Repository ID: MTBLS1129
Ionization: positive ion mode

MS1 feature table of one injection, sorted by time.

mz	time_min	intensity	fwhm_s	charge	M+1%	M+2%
248.055	9.43	3.6e3	5	-	-	-
166.106	9.44	8.5e3	8	-	-	-
429.374	9.45	4.0e3	4	-	-	-
236.073	9.46	4.0e3	3	-	-	-
220.023	9.48	5.4e3	6	-	-	-
338.341	9.50	1.4e4	1	1	19	-
167.993	9.50	8.5e3	1	-	-	-
316.926	9.50	5.5e3	2	-	-	-
100.112	9.50	4.7e3	3	-	-	-
348.885	9.50	3.0e3	3	-	-	-
122.096	9.50	2.8e3	27	-	-	-
189.115	9.51	3.7e3	2	-	-	-
760.583	9.51	3.2e3	4	-	-	-
230.141	9.52	3.1e3	4	-	-	-
220.026	9.53	5.7e3	2	1	18	-
189.112	9.53	3.9e3	28	-	-	-
732.550	9.53	2.8e3	18	-	-	-
248.055	9.54	3.6e3	5	-	-	-
349.183	9.54	3.5e3	21	-	-	-
406.261	9.54	3.0e3	12	-	-	-
247.170	9.54	2.9e3	3	-	-	-
759.567	9.56	4.5e3	7	-	-	-
247.167	9.56	3.2e3	4	-	-	-
236.070	9.58	4.9e3	6	-	-	-
190.107	9.59	3.6e3	21	-	-	-
220.023	9.61	5.7e3	5	-	-	-
230.141	9.62	3.3e3	4	-	-	-
349.186	9.63	3.0e3	3	-	-	-
406.263	9.63	2.9e3	9	-	-	-
139.097	9.66	3.6e3	122	-	-	-
177.112	9.67	3.0e3	9	-	-	-
248.055	9.69	3.3e3	4	1	25	-
245.096	9.70	3.1e3	3	-	-	-
220.023	9.73	5.7e3	5	1	14	-
429.368	9.73	2.9e3	6	1	44	-
349.182	9.74	3.5e3	14	-	-	-
429.375	9.74	3.1e3	5	-	-	-
245.099	9.76	3.2e3	3	-	-	-
230.141	9.77	2.9e3	3	-	-	-
177.112	9.82	3.3e3	4	-	-	-
245.099	9.84	3.0e3	3	-	-	-
230.141	9.85	2.9e3	6	-	-	-
218.148	9.85	2.9e3	13	-	-	-
416.365	9.88	3.9e3	5	1	32	-
177.116	9.89	2.8e3	3	-	-	-
247.167	9.90	3.7e3	6	-	-	-
248.055	9.90	3.4e3	4	-	-	-
218.151	9.92	2.9e3	3	-	-	-
359.235	9.92	4.4e3	3	-	-	-
220.023	9.93	5.6e3	7	-	-	-
332.331	10.00	1.7e4	2	-	-	-
140.999	10.00	1.1e4	2	-	-	-
316.931	10.00	9.7e3	2	-	-	-
338.340	10.00	9.6e3	2	-	-	-
312.326	10.00	8.9e3	2	-	-	-
310.309	10.00	7.5e3	2	-	-	-
167.992	10.00	7.4e3	1	-	-	-
393.223	10.00	5.2e3	2	-	-	-
404.250	10.00	3.0e3	3	-	-	-
406.263	10.01	3.4e3	35	-	-	-
230.141	10.01	3.4e3	5	-	-	-
538.341	10.03	3.1e3	27	1	19	-
190.105	10.03	3.3e3	4	-	-	-
664.461	10.04	3.0e3	29	-	-	-
177.113	10.04	2.9e3	18	-	-	-
218.148	10.05	3.2e3	11	-	-	-
806.562	10.06	3.0e3	22	-	-	-
226.952	10.06	5.1e3	8	-	-	-
175.096	10.09	3.1e3	43	-	-	-
558.482	10.14	5.1e3	2	1	39	-
248.055	10.14	3.6e3	6	-	-	-
149.082	10.15	5.5e3	68	-	-	-
226.952	10.19	6.4e3	7	-	-	-
758.568	10.20	4.3e3	9	-	-	-
218.151	10.20	3.5e3	5	-	-	-
444.337	10.21	3.7e3	5	-	-	-
230.141	10.21	3.4e3	7	-	-	-
236.070	10.22	6.0e3	11	-	-	-
808.581	10.23	3.2e3	14	1	44	-
245.099	10.24	3.3e3	2	-	-	-
123.092	10.25	1.6e4	146	-	-	-
218.151	10.29	3.4e3	3	-	-	-
245.099	10.29	2.9e3	2	-	-	-
236.073	10.33	5.5e3	1	-	-	-
218.148	10.39	3.2e3	2	-	-	-
406.261	10.39	3.1e3	6	-	-	-
247.167	10.41	4.4e3	13	-	-	-
245.099	10.41	3.3e3	4	-	-	-
245.102	10.41	3.1e3	5	-	-	-
279.092	10.43	1.2e4	8	-	-	-
218.148	10.44	3.3e3	3	-	-	-
220.026	10.44	6.0e3	4	-	-	-
197.172	10.45	1.2e4	85	-	-	-
248.055	10.45	3.3e3	2	-	-	-
220.023	10.48	6.0e3	4	-	-	-
338.346	10.48	2.9e3	3	-	-	-
137.107	10.49	5.1e3	144	-	-	-
164.118	10.49	5.2e3	16	-	-	-
176.120	10.49	3.1e3	4	-	-	-
152.117	10.50	4.3e3	66	-	-	-
